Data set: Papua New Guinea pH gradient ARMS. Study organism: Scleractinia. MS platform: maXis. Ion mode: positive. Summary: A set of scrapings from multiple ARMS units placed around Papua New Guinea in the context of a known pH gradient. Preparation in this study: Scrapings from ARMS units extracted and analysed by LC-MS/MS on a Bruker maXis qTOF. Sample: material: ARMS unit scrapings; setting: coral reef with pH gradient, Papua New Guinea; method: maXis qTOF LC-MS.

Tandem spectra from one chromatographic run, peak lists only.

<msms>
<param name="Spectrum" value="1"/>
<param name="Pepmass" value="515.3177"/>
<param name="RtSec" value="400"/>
<mz>135.001 146.982 181.088 194.937 266.145 293.165 313.135 316.677 322.212 325.213 341.291 359.179 371.166 453.292 458.139 459.288 477.239 515.319</mz>
<RelativeIntensity>0.06 0.05 0.05 0.05 0.06 0.05 0.07 0.05 0.05 0.07 0.05 0.05 0.06 0.05 0.06 0.12 0.05 1.00</RelativeIntensity>
</msms>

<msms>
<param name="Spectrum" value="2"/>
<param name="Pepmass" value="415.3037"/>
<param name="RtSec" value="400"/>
<mz>111.085 116.075 129.025 149.096 150.125 165.092 172.939 173.093 180.067 205.094 229.062 241.086 265.146 266.035 277.116 297.272 359.205 415.305</mz>
<RelativeIntensity>0.13 0.10 0.11 0.13 0.08 0.12 0.12 0.08 0.10 0.11 0.12 0.10 0.15 0.08 0.09 0.10 0.11 1.00</RelativeIntensity>
</msms>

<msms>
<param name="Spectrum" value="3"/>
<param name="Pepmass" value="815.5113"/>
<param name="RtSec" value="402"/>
<mz>158.969 226.957 317.219 351.208 355.083 460.877 492.824 517.056 527.184 549.242 574.478 589.815 640.311 644.770 736.761 751.500 754.138 815.516</mz>
<RelativeIntensity>0.24 0.29 0.25 0.25 0.30 0.21 0.21 0.22 0.23 0.27 0.20 0.28 0.21 0.26 0.25 0.20 0.26 1.00</RelativeIntensity>
</msms>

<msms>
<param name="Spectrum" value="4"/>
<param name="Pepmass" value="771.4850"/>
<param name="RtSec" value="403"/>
<mz>116.107 159.969 199.150 200.943 216.925 226.950 288.917 313.099 337.167 363.195 372.896 418.878 421.227 424.895 485.302 619.824 694.856 771.490</mz>
<RelativeIntensity>0.10 0.11 0.09 0.12 0.11 0.12 0.10 0.09 0.11 0.10 0.11 0.10 0.09 0.09 0.11 0.11 0.11 1.00</RelativeIntensity>
</msms>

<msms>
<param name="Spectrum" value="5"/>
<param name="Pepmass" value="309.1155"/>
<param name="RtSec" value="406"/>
<mz>103.054 117.068 151.039 153.069 155.020 155.084 157.099 160.990 167.085 169.097 179.002 187.040 197.024 211.049 215.031 228.066 235.083 253.092</mz>
<RelativeIntensity>0.35 0.30 0.49 0.29 0.37 1.00 0.29 0.72 0.31 0.52 0.31 0.32 0.34 0.38 0.28 0.29 0.28 0.31</RelativeIntensity>
</msms>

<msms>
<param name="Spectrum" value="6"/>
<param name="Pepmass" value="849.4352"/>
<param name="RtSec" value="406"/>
<mz>304.108 309.117 309.182 309.970 310.120 311.100 311.146 312.125 315.128 325.118 327.126 328.125 383.162 553.472 575.261 577.249 634.869 807.155</mz>
<RelativeIntensity>0.05 1.00 0.07 0.05 0.11 0.05 0.07 0.04 0.06 0.06 0.48 0.10 0.04 0.04 0.04 0.06 0.04 0.05</RelativeIntensity>
</msms>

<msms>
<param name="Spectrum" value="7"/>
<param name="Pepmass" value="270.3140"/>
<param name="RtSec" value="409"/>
<mz>103.055 105.074 117.066 128.063 129.070 130.073 133.103 141.070 143.083 154.073 155.084 157.062 157.098 163.073 167.083 168.094 169.102 185.095</mz>
<RelativeIntensity>0.16 0.22 0.30 0.37 0.30 0.17 0.18 1.00 0.25 0.18 0.61 0.17 0.25 0.17 0.56 0.24 0.29 0.18</RelativeIntensity>
</msms>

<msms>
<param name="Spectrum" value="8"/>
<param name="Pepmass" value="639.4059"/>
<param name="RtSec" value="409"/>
<mz>151.107 152.945 161.132 165.087 197.133 221.137 221.148 225.121 226.937 267.201 314.122 367.258 381.178 419.665 456.067 465.332 563.163 639.409</mz>
<RelativeIntensity>0.15 0.15 0.15 0.15 0.17 0.17 0.14 0.23 0.14 0.14 0.15 0.14 0.14 0.14 0.14 0.14 0.15 1.00</RelativeIntensity>
</msms>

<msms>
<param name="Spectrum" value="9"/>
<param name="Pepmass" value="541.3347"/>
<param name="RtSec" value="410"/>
<mz>142.942 164.918 198.973 200.951 235.052 302.950 309.343 324.897 355.214 365.193 371.212 380.902 403.168 419.266 431.187 453.203 471.332 541.335</mz>
<RelativeIntensity>0.11 0.12 0.13 0.10 0.11 0.10 0.13 0.11 0.10 0.14 0.11 0.11 0.11 0.11 0.16 0.13 0.12 1.00</RelativeIntensity>
</msms>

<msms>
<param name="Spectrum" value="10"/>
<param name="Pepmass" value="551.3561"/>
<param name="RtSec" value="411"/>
<mz>184.071 190.924 220.931 227.060 236.167 246.937 297.200 301.217 327.139 367.307 405.252 429.725 437.300 475.211 485.257 489.287 548.371 551.354</mz>
<RelativeIntensity>0.26 0.12 0.09 0.10 0.12 0.10 0.10 0.10 0.11 0.10 0.11 0.11 0.09 0.10 0.14 0.11 0.10 1.00</RelativeIntensity>
</msms>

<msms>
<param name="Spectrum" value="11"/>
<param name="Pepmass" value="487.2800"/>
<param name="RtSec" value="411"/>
<mz>105.077 128.957 129.985 176.990 220.934 221.129 236.155 261.133 283.065 328.884 333.178 364.790 419.180 443.296 445.271 464.118 485.268 487.284</mz>
<RelativeIntensity>0.25 0.22 0.22 0.46 0.23 0.25 0.25 0.21 0.22 0.24 0.22 0.25 0.24 0.33 0.26 0.23 1.00 0.89</RelativeIntensity>
</msms>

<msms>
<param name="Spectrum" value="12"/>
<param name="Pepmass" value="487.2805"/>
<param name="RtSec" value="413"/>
<mz>98.988 121.101 139.032 179.104 186.063 236.149 265.108 272.896 314.871 388.201 401.233 443.293 444.341 447.291 470.389 484.410 485.267 487.282</mz>
<RelativeIntensity>0.08 0.09 0.09 0.09 0.09 0.09 0.07 0.08 0.09 0.08 0.08 0.12 0.10 0.19 0.08 0.09 0.19 1.00</RelativeIntensity>
</msms>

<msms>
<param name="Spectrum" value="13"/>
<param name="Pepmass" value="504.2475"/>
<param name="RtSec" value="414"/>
<mz>115.033 176.991 185.057 236.161 252.915 282.081 325.859 326.150 415.243 419.102 433.281 444.222 445.230 446.226 447.223 448.095 501.339 504.248</mz>
<RelativeIntensity>0.03 0.05 0.02 0.02 0.02 0.03 0.02 0.03 0.02 0.03 0.02 0.05 0.05 0.04 0.02 0.02 0.02 1.00</RelativeIntensity>
</msms>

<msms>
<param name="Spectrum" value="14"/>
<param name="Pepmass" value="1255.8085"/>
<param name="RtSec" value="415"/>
<mz>158.966 200.946 226.950 242.916 294.943 433.152 557.210 574.398 598.431 639.405 639.576 639.617 640.406 641.410 642.411 933.434 1184.204 1255.799</mz>
<RelativeIntensity>0.12 0.10 0.08 0.09 0.09 0.12 0.08 0.10 0.13 1.00 0.08 0.08 0.71 0.29 0.12 0.08 0.11 0.08</RelativeIntensity>
</msms>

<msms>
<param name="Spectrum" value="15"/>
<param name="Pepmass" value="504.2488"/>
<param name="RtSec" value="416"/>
<mz>147.112 158.967 242.030 243.202 255.100 297.125 298.901 307.163 365.160 367.102 381.299 391.159 403.404 415.256 444.312 446.338 490.006 504.251</mz>
<RelativeIntensity>0.18 0.14 0.18 0.15 0.14 0.14 0.16 0.17 0.16 0.18 0.15 0.20 0.16 0.15 0.18 0.18 0.18 1.00</RelativeIntensity>
</msms>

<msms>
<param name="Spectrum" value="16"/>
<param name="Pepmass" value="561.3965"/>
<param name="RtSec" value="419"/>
<mz>121.063 136.932 183.113 220.933 258.119 271.893 292.184 297.237 303.189 320.172 383.314 408.307 414.301 479.271 501.289 502.283 558.390 561.403</mz>
<RelativeIntensity>0.20 0.17 0.19 0.22 0.16 0.17 0.18 0.17 0.15 0.19 0.15 0.16 0.16 0.21 0.39 0.20 0.15 1.00</RelativeIntensity>
</msms>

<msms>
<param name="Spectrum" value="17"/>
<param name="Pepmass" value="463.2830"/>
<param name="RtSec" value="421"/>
<mz>107.086 135.115 161.060 162.064 163.075 163.111 175.074 195.118 205.157 211.116 215.108 216.112 217.124 243.102 255.136 257.116 295.166 445.272</mz>
<RelativeIntensity>0.40 0.38 0.84 0.44 0.82 0.59 0.39 0.35 0.36 0.46 0.84 0.42 0.35 1.00 0.58 0.57 0.39 0.42</RelativeIntensity>
</msms>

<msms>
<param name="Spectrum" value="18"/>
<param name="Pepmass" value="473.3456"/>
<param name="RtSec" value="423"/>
<mz>97.074 133.106 135.002 145.109 149.130 159.120 199.148 204.881 235.044 236.028 271.163 284.202 288.922 326.870 363.238 367.213 403.281 473.347</mz>
<RelativeIntensity>0.08 0.17 0.09 0.10 0.11 0.10 0.09 0.10 0.12 0.12 0.10 0.15 0.11 0.10 0.08 0.08 0.09 1.00</RelativeIntensity>
</msms>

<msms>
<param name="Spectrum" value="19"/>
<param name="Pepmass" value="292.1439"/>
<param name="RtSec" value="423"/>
<mz>141.029 149.017 170.085 187.023 192.059 197.125 202.091 227.102 235.090 242.110 251.157 255.139 260.162 262.132 263.042 278.134 281.057 287.147</mz>
<RelativeIntensity>0.18 0.16 0.18 0.23 0.15 0.17 0.17 0.16 0.16 0.18 1.00 0.16 0.84 0.16 0.38 0.30 0.25 0.17</RelativeIntensity>
</msms>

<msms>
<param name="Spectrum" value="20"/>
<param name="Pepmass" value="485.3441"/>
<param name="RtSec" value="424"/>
<mz>132.988 202.057 217.099 221.198 251.159 262.180 272.913 276.948 285.795 288.962 295.228 313.143 323.178 341.138 482.253 483.255 483.318 485.347</mz>
<RelativeIntensity>0.02 0.03 0.03 0.03 0.03 0.02 0.03 0.02 0.02 0.03 0.02 0.02 0.02 0.03 0.03 0.03 0.02 1.00</RelativeIntensity>
</msms>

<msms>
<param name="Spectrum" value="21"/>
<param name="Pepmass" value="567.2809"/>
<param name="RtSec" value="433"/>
<mz>104.108 158.962 184.076 190.056 226.951 288.897 294.943 318.230 364.908 396.023 452.267 453.198 454.298 455.306 506.284 545.313 547.332 567.280</mz>
<RelativeIntensity>0.14 0.13 0.14 0.18 0.12 0.12 0.12 0.13 0.13 0.15 0.14 0.14 0.15 0.16 0.17 0.13 0.19 1.00</RelativeIntensity>
</msms>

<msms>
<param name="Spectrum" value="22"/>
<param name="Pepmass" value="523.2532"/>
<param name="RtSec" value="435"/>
<mz>104.108 139.022 184.069 207.097 277.216 302.313 321.180 323.156 335.303 389.299 408.842 416.146 416.219 437.325 481.326 485.280 521.365 523.255</mz>
<RelativeIntensity>0.14 0.15 0.11 0.12 0.11 0.12 0.14 0.12 0.16 0.11 0.14 0.13 0.16 0.17 0.13 0.12 0.11 1.00</RelativeIntensity>
</msms>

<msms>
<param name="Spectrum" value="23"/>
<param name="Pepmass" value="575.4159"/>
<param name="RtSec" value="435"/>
<mz>95.086 97.105 123.126 125.135 157.093 167.177 226.955 288.909 332.934 339.166 341.151 350.172 361.267 373.870 473.230 481.260 497.228 575.412</mz>
<RelativeIntensity>0.17 0.21 0.17 0.16 0.16 0.18 0.16 0.30 0.19 0.16 0.19 0.21 0.18 0.17 0.16 0.17 0.29 1.00</RelativeIntensity>
</msms>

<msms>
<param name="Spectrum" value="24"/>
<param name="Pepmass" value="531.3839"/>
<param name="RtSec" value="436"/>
<mz>107.965 158.954 236.152 262.925 277.922 278.918 286.885 333.225 373.308 375.314 391.989 413.134 429.275 490.102 495.345 499.286 529.347 531.387</mz>
<RelativeIntensity>0.16 0.11 0.13 0.10 0.10 0.11 0.11 0.11 0.19 0.12 0.11 0.11 0.14 0.11 0.50 0.11 0.11 1.00</RelativeIntensity>
</msms>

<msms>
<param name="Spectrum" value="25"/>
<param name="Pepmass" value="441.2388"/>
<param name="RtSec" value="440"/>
<mz>116.941 125.097 128.109 173.078 179.011 183.040 191.070 236.927 237.031 240.920 284.903 299.192 310.216 337.219 355.222 373.132 395.231 439.133</mz>
<RelativeIntensity>0.76 0.69 0.61 0.70 0.63 0.90 0.73 0.74 0.80 0.79 0.73 1.00 0.64 0.74 0.64 0.81 0.81 0.90</RelativeIntensity>
</msms>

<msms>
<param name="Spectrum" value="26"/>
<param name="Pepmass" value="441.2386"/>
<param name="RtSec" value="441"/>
<mz>123.126 133.101 135.115 145.104 159.112 169.025 170.927 195.096 201.166 211.144 237.025 242.045 320.193 349.149 362.987 370.257 419.148 425.187</mz>
<RelativeIntensity>0.65 0.57 1.00 0.62 0.65 0.62 0.58 0.59 0.62 0.59 0.69 0.61 0.62 0.58 0.66 0.59 0.69 0.78</RelativeIntensity>
</msms>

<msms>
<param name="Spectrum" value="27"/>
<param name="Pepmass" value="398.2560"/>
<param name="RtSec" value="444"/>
<mz>141.092 154.047 175.028 194.929 204.058 219.065 262.913 287.139 289.205 311.272 329.203 329.241 331.285 341.262 355.233 357.134 361.188 396.255</mz>
<RelativeIntensity>0.38 0.43 0.38 0.41 0.41 0.49 0.48 1.00 0.48 0.37 0.39 0.38 0.41 0.46 0.55 0.44 0.50 0.45</RelativeIntensity>
</msms>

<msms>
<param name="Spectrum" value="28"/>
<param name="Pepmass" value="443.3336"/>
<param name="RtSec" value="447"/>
<mz>139.074 190.784 222.953 235.016 238.940 253.219 282.871 291.943 325.177 329.202 353.233 367.178 369.190 403.180 410.288 441.250 441.288 443.333</mz>
<RelativeIntensity>0.12 0.14 0.12 0.12 0.10 0.14 0.13 0.17 0.10 0.10 0.11 0.12 0.12 0.19 0.15 0.14 0.12 1.00</RelativeIntensity>
</msms>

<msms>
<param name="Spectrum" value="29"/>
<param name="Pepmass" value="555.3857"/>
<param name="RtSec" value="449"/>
<mz>135.002 152.053 158.967 245.083 256.925 280.893 288.928 325.270 348.204 355.053 387.280 412.840 473.170 475.245 499.292 552.429 553.580 555.392</mz>
<RelativeIntensity>0.14 0.10 0.11 0.10 0.11 0.11 0.16 0.11 0.12 0.15 0.11 0.14 0.12 0.31 0.11 0.11 0.11 1.00</RelativeIntensity>
</msms>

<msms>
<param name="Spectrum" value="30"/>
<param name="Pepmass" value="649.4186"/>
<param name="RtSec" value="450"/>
<mz>155.104 158.958 323.193 335.288 337.273 338.282 339.170 345.171 347.196 348.196 349.184 349.210 350.202 447.126 454.288 513.217 602.395 646.394</mz>
<RelativeIntensity>0.06 0.05 0.07 0.06 0.06 0.06 0.05 0.08 1.00 0.29 0.06 0.08 0.07 0.08 0.05 0.07 0.07 0.06</RelativeIntensity>
</msms>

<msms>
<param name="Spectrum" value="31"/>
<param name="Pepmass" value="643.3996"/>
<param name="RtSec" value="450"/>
<mz>109.099 157.103 200.946 223.060 223.110 245.117 307.125 307.187 323.206 324.162 325.203 329.086 341.178 342.182 345.193 347.209 359.191 487.146</mz>
<RelativeIntensity>0.12 0.10 0.12 0.09 0.09 0.10 0.10 0.12 0.14 0.09 0.26 0.12 1.00 0.17 0.10 0.14 0.16 0.09</RelativeIntensity>
</msms>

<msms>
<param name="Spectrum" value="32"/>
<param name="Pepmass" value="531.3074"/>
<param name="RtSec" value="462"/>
<mz>107.969 173.075 185.025 259.948 262.919 277.172 357.186 371.162 387.232 397.886 445.293 451.492 471.280 472.330 487.313 488.321 529.292 531.307</mz>
<RelativeIntensity>0.12 0.09 0.09 0.08 0.20 0.08 0.09 0.11 0.08 0.09 0.11 0.09 0.09 0.09 0.30 0.14 0.26 1.00</RelativeIntensity>
</msms>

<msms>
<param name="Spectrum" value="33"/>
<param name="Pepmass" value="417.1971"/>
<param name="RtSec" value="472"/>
<mz>150.123 151.117 153.177 214.118 215.092 257.004 273.112 279.114 297.200 328.216 329.230 337.245 343.195 349.145 349.211 350.219 351.207 415.245</mz>
<RelativeIntensity>0.12 0.17 0.12 0.09 0.09 0.14 0.09 0.15 0.15 0.12 0.08 0.08 0.13 0.10 1.00 0.21 0.22 0.14</RelativeIntensity>
</msms>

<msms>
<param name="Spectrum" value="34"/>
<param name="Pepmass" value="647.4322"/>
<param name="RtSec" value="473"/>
<mz>129.075 184.078 191.064 235.138 287.242 289.165 327.226 343.195 344.195 345.204 345.232 347.181 349.215 361.204 363.199 573.254 613.875 647.433</mz>
<RelativeIntensity>0.07 0.06 0.05 0.05 0.05 0.05 0.07 1.00 0.17 0.05 0.09 0.05 0.08 0.29 0.05 0.05 0.06 0.07</RelativeIntensity>
</msms>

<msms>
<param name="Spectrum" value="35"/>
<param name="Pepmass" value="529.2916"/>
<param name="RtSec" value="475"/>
<mz>135.080 241.117 249.068 287.205 291.175 316.291 319.200 325.209 326.208 327.938 344.896 347.258 371.165 437.208 469.281 491.155 527.471 529.290</mz>
<RelativeIntensity>0.12 0.16 0.11 0.15 0.13 0.10 0.16 0.31 0.23 0.12 0.12 0.15 0.12 0.13 0.12 0.11 0.11 1.00</RelativeIntensity>
</msms>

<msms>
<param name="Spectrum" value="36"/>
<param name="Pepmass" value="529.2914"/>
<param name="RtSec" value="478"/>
<mz>144.981 158.967 168.916 236.923 264.926 324.893 325.083 325.205 326.215 343.136 361.180 419.261 469.266 470.267 471.244 472.308 527.379 529.291</mz>
<RelativeIntensity>0.11 0.13 0.12 0.14 0.11 0.12 0.14 0.32 0.14 0.10 0.13 0.11 0.11 0.22 0.12 0.10 0.12 1.00</RelativeIntensity>
</msms>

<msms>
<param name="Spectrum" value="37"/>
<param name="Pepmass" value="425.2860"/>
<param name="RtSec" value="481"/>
<mz>93.073 127.113 158.967 159.057 214.917 220.933 223.134 224.904 262.919 272.922 283.286 301.142 317.177 355.219 369.236 395.196 423.241 425.286</mz>
<RelativeIntensity>0.14 0.12 0.10 0.10 0.12 0.10 0.14 0.14 0.11 0.13 0.11 0.13 0.13 0.12 0.10 0.13 0.10 1.00</RelativeIntensity>
</msms>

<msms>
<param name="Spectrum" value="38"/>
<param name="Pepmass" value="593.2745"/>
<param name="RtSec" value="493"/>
<mz>104.106 226.949 268.948 323.213 372.159 373.269 374.278 375.272 378.916 519.888 527.101 533.245 535.173 556.463 565.250 577.378 591.262 593.276</mz>
<RelativeIntensity>0.11 0.10 0.10 0.12 0.10 0.13 0.10 0.11 0.11 0.11 0.10 0.16 0.10 0.12 0.13 0.12 0.16 1.00</RelativeIntensity>
</msms>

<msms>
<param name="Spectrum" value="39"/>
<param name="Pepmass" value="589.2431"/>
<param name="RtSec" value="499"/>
<mz>295.192 301.210 303.110 311.223 325.138 331.221 331.253 404.925 485.224 514.229 525.295 528.223 530.231 543.240 545.254 587.022 587.232 589.244</mz>
<RelativeIntensity>0.16 0.09 0.11 0.08 0.09 0.14 0.08 0.11 0.08 0.13 0.08 0.10 0.10 0.18 0.09 0.09 0.73 1.00</RelativeIntensity>
</msms>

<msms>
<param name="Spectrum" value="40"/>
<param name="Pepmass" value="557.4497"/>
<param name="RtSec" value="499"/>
<mz>111.117 173.078 174.082 200.949 218.921 220.925 226.959 267.154 271.278 288.932 289.145 299.194 301.210 302.216 306.920 319.214 336.928 537.236</mz>
<RelativeIntensity>0.07 0.08 0.08 0.07 0.08 0.10 0.07 0.09 0.07 0.07 0.07 0.07 1.00 0.09 0.07 0.16 0.07 0.07</RelativeIntensity>
</msms>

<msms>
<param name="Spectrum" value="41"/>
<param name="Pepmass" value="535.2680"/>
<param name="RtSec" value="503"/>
<mz>207.057 213.109 226.949 234.119 263.131 312.160 328.238 354.296 434.196 435.245 447.225 491.283 505.265 507.275 521.250 533.261 533.457 535.271</mz>
<RelativeIntensity>0.04 0.04 0.03 0.04 0.04 0.04 0.04 0.04 0.04 0.06 0.03 0.04 0.04 0.19 0.04 0.11 0.03 1.00</RelativeIntensity>
</msms>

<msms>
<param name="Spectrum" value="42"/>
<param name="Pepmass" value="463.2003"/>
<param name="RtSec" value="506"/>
<mz>142.940 153.125 158.969 193.191 207.129 281.200 322.198 327.228 328.229 336.186 340.219 351.295 357.232 359.175 379.192 393.205 421.285 461.378</mz>
<RelativeIntensity>0.14 0.13 0.14 0.15 0.14 0.12 0.09 1.00 0.25 0.11 0.22 0.11 0.10 0.15 0.10 0.11 0.09 0.21</RelativeIntensity>
</msms>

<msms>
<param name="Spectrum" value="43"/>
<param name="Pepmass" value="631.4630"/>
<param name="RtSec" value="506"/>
<mz>200.955 226.953 244.236 257.234 309.158 317.908 325.216 327.161 327.226 328.234 329.234 331.093 339.208 359.171 360.274 451.298 531.277 631.460</mz>
<RelativeIntensity>0.13 0.31 0.14 0.10 0.10 0.10 0.11 0.11 1.00 0.41 0.10 0.11 0.12 0.09 0.10 0.09 0.09 0.13</RelativeIntensity>
</msms>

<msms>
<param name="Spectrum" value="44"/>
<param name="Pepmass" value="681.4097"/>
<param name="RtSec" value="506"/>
<mz>117.066 200.946 226.962 265.195 327.223 363.184 377.249 395.220 410.833 463.205 525.153 527.328 528.302 603.393 604.371 642.494 663.389 679.276</mz>
<RelativeIntensity>0.62 0.62 0.74 0.65 0.89 0.55 0.51 0.55 0.54 0.74 0.64 1.00 0.55 0.58 0.51 0.58 0.63 0.57</RelativeIntensity>
</msms>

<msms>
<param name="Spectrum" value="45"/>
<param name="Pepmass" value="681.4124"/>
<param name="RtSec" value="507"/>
<mz>135.106 158.964 198.000 226.956 270.972 292.212 327.218 349.153 359.251 395.211 481.256 527.302 528.299 589.363 603.380 604.379 621.384 681.410</mz>
<RelativeIntensity>0.06 0.05 0.06 0.07 0.07 0.07 0.06 0.06 0.05 0.05 0.06 0.06 0.07 0.05 0.06 0.05 0.16 1.00</RelativeIntensity>
</msms>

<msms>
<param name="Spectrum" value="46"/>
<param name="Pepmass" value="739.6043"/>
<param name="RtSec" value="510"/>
<mz>226.946 251.085 262.927 313.117 315.224 362.937 377.234 378.241 381.295 382.302 383.202 384.733 385.241 385.304 398.890 399.201 445.167 600.915</mz>
<RelativeIntensity>0.12 0.10 0.10 0.11 0.10 0.09 0.10 0.09 1.00 0.34 0.10 0.12 0.13 0.10 0.16 0.15 0.10 0.10</RelativeIntensity>
</msms>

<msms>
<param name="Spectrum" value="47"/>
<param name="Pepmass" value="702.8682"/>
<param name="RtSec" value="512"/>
<mz>158.962 226.952 232.906 247.062 259.942 262.912 271.107 294.939 298.928 301.210 315.220 349.153 362.922 366.922 383.217 430.925 482.891 700.483</mz>
<RelativeIntensity>0.13 1.00 0.17 0.18 0.13 0.13 0.20 0.18 0.14 0.15 0.14 0.14 0.19 0.18 0.14 0.21 0.16 0.16</RelativeIntensity>
</msms>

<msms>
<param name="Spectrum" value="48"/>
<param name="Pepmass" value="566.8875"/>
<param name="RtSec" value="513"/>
<mz>107.965 123.089 127.084 153.076 158.964 164.114 206.969 208.104 226.952 227.205 227.949 243.947 263.196 289.135 294.933 320.860 356.920 379.200</mz>
<RelativeIntensity>0.24 0.12 0.10 0.13 0.40 0.10 0.17 0.08 1.00 0.09 0.11 0.10 0.11 0.10 0.22 0.12 0.09 0.09</RelativeIntensity>
</msms>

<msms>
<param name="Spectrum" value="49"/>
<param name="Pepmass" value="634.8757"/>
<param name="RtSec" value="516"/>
<mz>158.965 184.081 216.949 226.952 283.242 294.939 315.224 316.199 317.142 323.210 335.252 405.264 434.890 482.261 552.272 569.320 580.275 632.500</mz>
<RelativeIntensity>0.23 0.13 0.10 1.00 0.13 0.16 0.10 0.13 0.12 0.11 0.10 0.11 0.14 0.13 0.11 0.10 0.10 0.10</RelativeIntensity>
</msms>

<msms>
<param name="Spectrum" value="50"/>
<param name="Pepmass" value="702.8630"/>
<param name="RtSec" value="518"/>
<mz>107.967 158.964 191.138 226.951 259.912 294.938 304.903 362.933 431.922 435.387 503.591 531.317 611.908 617.187 633.375 668.395 683.550 699.480</mz>
<RelativeIntensity>0.12 0.15 0.19 1.00 0.18 0.15 0.12 0.21 0.13 0.15 0.12 0.12 0.12 0.20 0.13 0.13 0.13 0.15</RelativeIntensity>
</msms>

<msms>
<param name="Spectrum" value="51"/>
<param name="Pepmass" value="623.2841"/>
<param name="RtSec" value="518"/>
<mz>200.950 200.974 335.016 353.245 461.242 477.253 545.252 546.261 547.277 573.255 578.283 591.255 605.274 606.281 607.287 621.271 621.409 623.285</mz>
<RelativeIntensity>0.17 0.11 0.11 0.10 0.10 0.11 0.48 0.39 0.12 0.16 0.11 0.11 0.67 0.30 0.10 0.15 0.25 1.00</RelativeIntensity>
</msms>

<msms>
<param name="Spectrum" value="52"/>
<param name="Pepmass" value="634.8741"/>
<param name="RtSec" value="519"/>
<mz>158.962 226.950 227.028 243.941 252.181 259.118 282.159 294.940 365.152 407.283 417.146 474.877 498.883 515.307 523.185 573.307 632.425 633.296</mz>
<RelativeIntensity>0.36 1.00 0.15 0.16 0.20 0.17 0.16 0.31 0.16 0.16 0.17 0.18 0.17 0.20 0.18 0.15 0.17 0.21</RelativeIntensity>
</msms>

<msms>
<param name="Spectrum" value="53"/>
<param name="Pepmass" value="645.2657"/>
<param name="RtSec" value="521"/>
<mz>200.239 216.926 226.950 288.924 289.104 304.908 353.251 440.211 447.902 571.299 585.247 595.243 613.251 614.242 614.276 642.430 643.439 645.270</mz>
<RelativeIntensity>0.15 0.13 0.23 0.13 0.16 0.13 0.12 0.12 0.12 0.14 0.20 0.15 0.16 0.14 0.26 0.17 0.14 1.00</RelativeIntensity>
</msms>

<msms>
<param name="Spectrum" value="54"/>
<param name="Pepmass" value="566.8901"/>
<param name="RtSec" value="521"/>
<mz>107.963 140.038 158.964 159.113 171.112 196.115 208.941 221.126 226.949 226.995 362.912 366.889 373.236 375.338 484.305 488.774 512.795 525.291</mz>
<RelativeIntensity>0.11 0.13 0.24 0.09 0.09 0.10 0.13 0.12 1.00 0.11 0.13 0.10 0.10 0.09 0.10 0.08 0.09 0.08</RelativeIntensity>
</msms>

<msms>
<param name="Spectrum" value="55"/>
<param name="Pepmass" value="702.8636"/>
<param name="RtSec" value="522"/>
<mz>158.964 191.141 226.954 288.918 294.946 327.162 336.763 338.262 362.926 368.881 385.246 430.858 430.922 504.853 519.949 531.361 633.267 637.396</mz>
<RelativeIntensity>0.16 0.14 1.00 0.10 0.15 0.10 0.09 0.10 0.28 0.11 0.09 0.09 0.11 0.10 0.12 0.09 0.09 0.10</RelativeIntensity>
</msms>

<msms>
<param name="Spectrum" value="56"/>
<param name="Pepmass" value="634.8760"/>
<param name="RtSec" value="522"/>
<mz>158.965 164.921 226.953 280.893 283.769 352.927 353.267 362.928 365.095 365.194 430.911 431.287 441.887 443.168 463.892 473.392 491.316 501.421</mz>
<RelativeIntensity>0.45 0.09 1.00 0.11 0.10 0.15 0.09 0.12 0.13 0.11 0.09 0.13 0.10 0.12 0.11 0.10 0.10 0.09</RelativeIntensity>
</msms>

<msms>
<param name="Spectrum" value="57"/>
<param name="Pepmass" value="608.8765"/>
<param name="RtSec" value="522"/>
<mz>107.088 164.916 200.950 206.142 226.956 242.940 262.928 264.130 268.945 270.976 306.888 307.188 336.926 339.191 385.235 403.181 536.852 607.174</mz>
<RelativeIntensity>0.09 0.11 1.00 0.09 0.11 0.13 0.10 0.10 0.10 0.11 0.09 0.12 0.18 0.09 0.09 0.10 0.10 0.15</RelativeIntensity>
</msms>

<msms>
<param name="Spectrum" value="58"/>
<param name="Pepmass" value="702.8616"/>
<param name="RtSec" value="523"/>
<mz>158.966 164.921 184.079 226.950 238.910 242.954 294.940 296.946 359.266 362.934 380.060 385.223 424.892 475.246 553.285 571.388 659.286 660.298</mz>
<RelativeIntensity>0.23 0.13 0.17 1.00 0.13 0.19 0.25 0.14 0.12 0.20 0.16 0.15 0.16 0.12 0.16 0.16 0.19 0.14</RelativeIntensity>
</msms>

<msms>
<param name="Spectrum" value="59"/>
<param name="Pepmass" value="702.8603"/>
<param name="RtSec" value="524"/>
<mz>158.961 175.071 191.141 226.949 227.955 280.890 294.947 311.925 346.889 362.832 362.914 366.942 369.332 385.234 430.920 583.300 640.821 678.302</mz>
<RelativeIntensity>0.15 0.22 0.14 1.00 0.18 0.16 0.23 0.18 0.14 0.18 0.18 0.14 0.14 0.16 0.38 0.14 0.14 0.14</RelativeIntensity>
</msms>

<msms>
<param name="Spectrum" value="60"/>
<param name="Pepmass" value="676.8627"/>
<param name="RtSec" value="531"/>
<mz>200.952 226.955 265.965 336.928 340.997 362.920 378.908 380.281 404.917 412.476 447.968 472.900 514.886 540.884 542.983 554.877 619.345 642.938</mz>
<RelativeIntensity>0.29 0.31 0.18 1.00 0.21 0.29 0.21 0.19 0.75 0.20 0.22 0.63 0.23 0.19 0.24 0.20 0.24 0.20</RelativeIntensity>
</msms>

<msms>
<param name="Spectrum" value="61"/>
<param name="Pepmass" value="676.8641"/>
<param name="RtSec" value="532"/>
<mz>115.078 158.959 200.953 265.967 268.938 336.926 341.203 516.364 566.299 584.232 587.277 587.316 588.262 600.306 643.253 644.248 673.456 675.279</mz>
<RelativeIntensity>0.17 0.19 1.00 0.16 0.27 0.51 0.16 0.17 0.16 0.19 0.42 0.20 0.26 0.16 0.40 0.18 0.17 0.33</RelativeIntensity>
</msms>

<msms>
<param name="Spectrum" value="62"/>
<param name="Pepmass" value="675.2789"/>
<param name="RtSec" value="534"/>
<mz>200.952 226.948 265.956 266.961 319.194 336.924 336.975 516.885 537.931 555.216 584.892 587.269 588.265 589.285 615.272 616.341 643.245 675.275</mz>
<RelativeIntensity>1.00 0.43 0.15 0.15 0.19 0.82 0.15 0.15 0.20 0.21 0.18 0.50 0.36 0.24 0.15 0.16 0.22 0.33</RelativeIntensity>
</msms>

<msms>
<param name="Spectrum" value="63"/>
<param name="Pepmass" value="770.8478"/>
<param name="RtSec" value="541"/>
<mz>135.119 200.953 226.090 226.950 294.939 362.923 363.930 430.919 466.311 485.040 498.229 516.898 573.859 662.815 702.875 725.221 767.471 768.467</mz>
<RelativeIntensity>0.13 0.12 0.13 1.00 0.29 0.68 0.13 0.26 0.15 0.14 0.12 0.12 0.17 0.14 0.18 0.12 0.43 0.16</RelativeIntensity>
</msms>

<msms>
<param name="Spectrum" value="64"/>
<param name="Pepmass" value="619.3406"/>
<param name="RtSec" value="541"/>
<mz>158.964 168.079 174.957 200.950 201.963 226.949 273.178 279.144 280.903 349.181 351.167 352.930 362.938 379.839 456.207 497.843 616.496 619.342</mz>
<RelativeIntensity>0.07 0.08 0.08 0.23 0.08 0.07 0.10 0.08 0.07 0.20 0.10 0.07 0.09 0.07 0.09 0.07 0.10 1.00</RelativeIntensity>
</msms>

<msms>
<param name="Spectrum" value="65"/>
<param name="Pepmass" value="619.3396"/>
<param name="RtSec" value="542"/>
<mz>154.082 158.977 161.084 192.094 200.952 226.949 263.125 265.967 294.947 303.078 313.103 329.237 349.180 385.222 588.912 616.586 617.428 619.338</mz>
<RelativeIntensity>0.07 0.10 0.07 0.10 0.07 0.08 0.09 0.09 0.08 0.09 0.10 0.07 0.20 0.08 0.08 0.12 0.07 1.00</RelativeIntensity>
</msms>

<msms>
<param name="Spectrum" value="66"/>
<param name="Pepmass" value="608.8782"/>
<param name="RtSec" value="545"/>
<mz>127.023 158.972 200.954 202.892 226.952 243.947 265.967 268.942 292.944 336.923 349.168 378.916 547.269 548.268 584.978 607.128 607.289 607.353</mz>
<RelativeIntensity>0.17 0.14 1.00 0.15 0.17 0.16 0.19 0.18 0.17 0.30 0.17 0.21 0.51 0.17 0.16 0.15 0.99 0.18</RelativeIntensity>
</msms>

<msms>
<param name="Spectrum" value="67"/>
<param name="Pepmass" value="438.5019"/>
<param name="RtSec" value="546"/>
<mz>164.923 173.078 174.957 186.223 239.088 321.141 356.127 371.158 371.231 377.241 429.507 436.285 438.503</mz>
<RelativeIntensity>0.15 0.11 0.17 0.14 0.20 0.12 0.11 0.17 0.13 0.06 0.14 0.13 1.00</RelativeIntensity>
</msms>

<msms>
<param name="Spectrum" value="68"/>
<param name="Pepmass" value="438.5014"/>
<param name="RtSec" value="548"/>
<mz>173.074 174.949 215.258 235.140 237.101 242.289 246.911 269.016 369.174 433.218 435.802 436.168 436.409 438.503</mz>
<RelativeIntensity>0.14 0.10 0.10 0.09 0.09 0.08 0.06 0.08 0.05 0.05 0.07 0.08 0.07 1.00</RelativeIntensity>
</msms>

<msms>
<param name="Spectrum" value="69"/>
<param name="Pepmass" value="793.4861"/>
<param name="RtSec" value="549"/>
<mz>158.962 200.950 226.957 242.926 268.952 336.921 343.258 382.295 393.306 404.928 433.924 453.232 479.233 492.260 503.008 614.467 704.513 793.484</mz>
<RelativeIntensity>0.14 0.26 0.38 0.13 0.18 0.22 0.15 0.17 0.19 0.15 0.14 0.14 0.14 0.21 0.13 0.14 0.14 1.00</RelativeIntensity>
</msms>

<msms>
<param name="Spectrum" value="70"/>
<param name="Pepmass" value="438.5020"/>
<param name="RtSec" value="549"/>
<mz>186.226 242.284 269.873 271.317 293.135 335.216 369.986 371.262 434.795 435.675 436.519 438.504</mz>
<RelativeIntensity>0.12 0.06 0.09 0.09 0.09 0.10 0.08 0.07 0.09 0.06 0.04 1.00</RelativeIntensity>
</msms>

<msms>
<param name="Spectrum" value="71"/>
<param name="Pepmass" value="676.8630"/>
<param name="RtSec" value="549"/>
<mz>158.965 197.973 200.948 226.948 268.959 325.213 336.928 338.340 338.925 343.251 363.928 401.934 404.914 405.897 469.907 472.898 545.440 675.279</mz>
<RelativeIntensity>0.16 0.15 0.25 0.18 0.18 0.16 1.00 0.18 0.22 0.15 0.16 0.16 0.52 0.19 0.16 0.47 0.17 0.16</RelativeIntensity>
</msms>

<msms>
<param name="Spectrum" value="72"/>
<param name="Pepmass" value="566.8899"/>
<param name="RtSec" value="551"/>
<mz>158.963 159.970 174.082 191.142 197.061 226.952 227.952 228.954 241.146 263.174 284.293 293.132 294.932 394.303 499.311 525.373 539.226 564.181</mz>
<RelativeIntensity>0.40 0.08 0.12 0.07 0.08 1.00 0.08 0.08 0.08 0.11 0.07 0.08 0.08 0.07 0.06 0.07 0.09 0.10</RelativeIntensity>
</msms>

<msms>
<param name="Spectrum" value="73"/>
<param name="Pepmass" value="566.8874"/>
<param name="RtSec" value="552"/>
<mz>158.962 162.007 197.130 226.126 226.950 284.137 285.299 314.277 343.221 362.923 375.264 393.297 431.295 478.322 545.272 550.522 564.406 565.353</mz>
<RelativeIntensity>0.66 0.09 0.08 0.09 1.00 0.08 0.10 0.11 0.09 0.10 0.09 0.10 0.09 0.09 0.09 0.08 0.10 0.09</RelativeIntensity>
</msms>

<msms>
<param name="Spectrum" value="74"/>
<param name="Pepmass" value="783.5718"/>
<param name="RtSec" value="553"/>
<mz>129.991 159.122 200.951 226.952 281.172 294.943 306.886 362.924 375.932 378.916 381.284 392.205 393.296 394.301 411.270 413.266 414.272 414.356</mz>
<RelativeIntensity>0.04 0.04 0.06 0.08 0.05 0.04 0.03 0.04 0.04 0.06 0.04 0.04 1.00 0.22 0.04 0.50 0.17 0.04</RelativeIntensity>
</msms>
